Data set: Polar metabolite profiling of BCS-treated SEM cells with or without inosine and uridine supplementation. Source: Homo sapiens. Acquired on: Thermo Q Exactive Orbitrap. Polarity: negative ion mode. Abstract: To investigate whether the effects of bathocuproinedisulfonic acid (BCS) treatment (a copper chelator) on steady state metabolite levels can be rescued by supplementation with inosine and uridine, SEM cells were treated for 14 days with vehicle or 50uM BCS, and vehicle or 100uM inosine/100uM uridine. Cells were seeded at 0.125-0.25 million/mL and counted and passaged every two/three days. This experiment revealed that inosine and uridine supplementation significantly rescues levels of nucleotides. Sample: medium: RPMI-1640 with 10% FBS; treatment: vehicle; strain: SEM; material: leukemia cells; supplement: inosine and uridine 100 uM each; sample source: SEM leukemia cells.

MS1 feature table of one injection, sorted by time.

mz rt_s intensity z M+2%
206.005 144 6.8e5 - -
165.068 144 6.7e5 - -
89.024 144 4.4e5 - -
207.013 144 4.3e5 - -
126.997 144 3.3e5 - -
242.020 144 2.2e5 - -
490.880 144 2.1e5 - -
269.212 144 1.8e5 - -
105.020 144 1.6e5 - -
625.978 144 1.6e5 - -
277.975 144 1.4e5 - -
71.890 144 1.4e5 - -
199.976 145 1.6e6 1 43
161.037 145 1.4e6 1 -
277.029 145 1.4e6 - -
661.057 145 1.4e6 1 -
125.989 145 1.0e6 - -
141.984 145 5.9e5 - -
623.981 145 4.7e5 - -
200.130 145 4.6e5 - -
176.036 145 3.3e5 - -
560.993 145 2.3e5 - -
268.983 145 2.0e5 - -
133.013 145 1.7e5 - -
78.225 145 1.7e5 - -
215.093 145 1.2e5 - -
127.986 146 3.8e5 - -
145.015 146 1.4e5 - -
112.005 146 1.3e5 - -
199.008 147 2.7e5 - -
197.013 147 2.6e5 - -
75.009 147 2.3e5 - -
137.062 147 1.6e5 - -
149.037 148 4.7e5 - -
503.981 148 3.8e5 - -
170.029 148 2.3e5 - -
143.073 148 2.0e5 - -
257.140 148 1.2e5 - -
112.987 148 1.1e5 - -
177.032 149 2.1e5 - -
227.129 149 1.9e5 - -
169.088 149 1.9e5 - -
254.698 149 1.5e5 - -
135.031 151 9.0e5 - -
137.026 151 4.3e5 - -
211.098 151 2.6e5 - -
159.104 151 2.4e5 - -
760.518 151 2.2e5 - -
96.977 151 2.0e5 - -
197.083 151 2.0e5 - -
191.021 151 1.8e5 - -
327.180 151 1.7e5 - -
806.595 151 1.4e5 - -
648.983 152 8.4e5 - -
213.965 152 3.8e5 - -
192.068 152 3.4e5 - -
187.062 152 2.7e5 - -
100.986 152 2.3e5 - -
786.533 152 2.3e5 - -
843.564 152 1.7e5 - -
185.988 152 1.4e5 - -
244.156 152 1.1e5 - -
182.988 153 2.8e5 - -
747.520 153 2.3e5 - -
835.536 153 2.3e5 - -
805.988 153 2.0e5 - -
122.008 153 1.8e5 - -
223.986 153 1.6e5 - -
894.588 153 1.5e5 - -
884.542 153 1.4e5 - -
156.997 153 1.2e5 - -
185.083 154 3.7e5 - -
229.145 154 2.7e5 - -
165.021 154 2.5e5 - -
109.042 154 1.9e5 - -
134.049 154 1.5e5 - -
135.031 155 1.0e6 - -
381.981 155 8.8e5 1 -
180.035 155 4.4e5 - -
332.993 155 3.0e5 - -
745.560 155 2.3e5 - -
170.003 156 5.6e5 - -
190.055 156 4.2e5 - -
108.004 156 3.6e5 - -
833.990 156 3.3e5 - -
169.009 156 3.1e5 - -
74.025 156 2.1e5 - -
88.004 156 2.1e5 - -
186.114 157 9.1e5 - -
749.193 157 7.6e5 - -
397.947 157 5.5e5 - -
172.992 157 3.3e5 - -
171.068 157 3.1e5 - -
842.560 157 3.0e5 - -
871.594 157 3.0e5 1 -
649.987 157 2.5e5 - -
94.336 157 2.1e5 - -
765.532 157 2.0e5 - -
775.550 157 1.7e5 - -
226.004 157 1.7e5 - -
851.003 159 1.3e6 1 -
420.033 159 8.7e5 - -
124.000 159 6.9e5 - -
426.999 159 6.6e5 - -
94.226 159 6.0e5 - -
422.958 159 6.0e5 - -
179.018 159 4.3e5 - -
226.030 159 4.0e5 - -
154.997 159 3.4e5 - -
226.009 159 3.3e5 - -
101.061 159 2.6e5 - -
71.890 159 2.3e5 - -
178.997 159 2.2e5 - -
277.991 159 2.0e5 - -
391.023 159 1.9e5 - -
87.009 159 1.9e5 - -
230.995 159 1.8e5 - -
363.979 159 1.7e5 - -
244.009 160 6.2e5 - -
248.080 160 4.8e5 - -
379.205 160 4.7e5 - -
751.552 160 3.9e5 - -
172.000 160 3.5e5 - -
380.035 160 2.7e5 - -
179.057 160 2.2e5 - -
269.248 160 2.0e5 - -
101.025 160 1.9e5 - -
258.977 160 1.4e5 - -
305.019 161 7.1e5 - -
251.096 161 5.1e5 - -
878.976 161 4.7e5 - -
336.012 161 4.5e5 - -
422.766 161 4.5e5 - -
348.037 161 3.3e5 - -
750.195 161 3.0e5 - -
154.005 161 2.9e5 - -
261.996 161 2.9e5 - -
743.545 161 2.7e5 - -
834.987 161 2.5e5 - -
178.989 161 2.3e5 - -
868.986 161 2.3e5 - -
147.058 161 2.0e5 - -
226.108 161 1.8e5 - -
225.928 161 1.8e5 - -
832.987 162 6.7e5 - -
228.023 162 6.6e5 - -
153.993 162 5.2e5 - -
181.993 162 3.8e5 - -
199.135 162 1.9e5 - -
227.998 162 1.5e5 - -
734.009 163 3.7e5 - -
157.052 163 2.1e5 - -
366.970 164 1.3e6 - -
270.207 164 1.9e5 - -
716.526 164 1.8e5 - -
91.022 165 5.0e5 - -
322.981 165 3.4e5 - -
158.128 165 1.9e5 - -
339.029 165 1.5e5 - -
100.986 165 1.5e5 - -
222.982 167 1.4e6 - -
147.021 167 5.2e5 - -
221.082 167 2.7e5 - -
498.289 167 2.1e5 - -
353.049 168 6.9e5 1 -
144.031 168 4.1e5 - -
185.083 168 2.5e5 - -
219.042 168 1.9e5 - -
127.078 168 1.4e5 - -
333.092 169 4.3e5 - -
365.987 169 1.9e5 - -
86.025 169 1.6e5 - -
201.114 169 1.5e5 - -
93.034 169 1.3e5 - -
83.014 170 1.0e6 - -
192.050 170 6.1e5 - -
161.990 170 3.6e5 - -
137.037 170 2.3e5 - -
122.008 170 2.1e5 - -
127.005 170 1.8e5 - -
241.145 170 1.7e5 - -
200.003 170 1.6e5 - -
169.088 170 1.1e5 - -
156.990 170 9.9e4 - -
150.003 171 5.8e5 - -
446.970 171 4.4e5 - -
84.009 171 3.2e5 - -
843.564 171 1.9e5 - -
88.988 171 1.8e5 - -
289.102 171 1.5e5 - -
96.009 171 1.2e5 - -
156.014 171 1.2e5 - -
327.180 172 1.2e5 - -
120.010 174 1.7e5 - -
854.887 175 1.6e6 1 38
426.913 175 8.3e5 - -
151.965 175 5.9e5 - -
111.996 175 5.6e5 - -
199.949 175 3.0e5 - -
335.947 175 1.8e5 - -
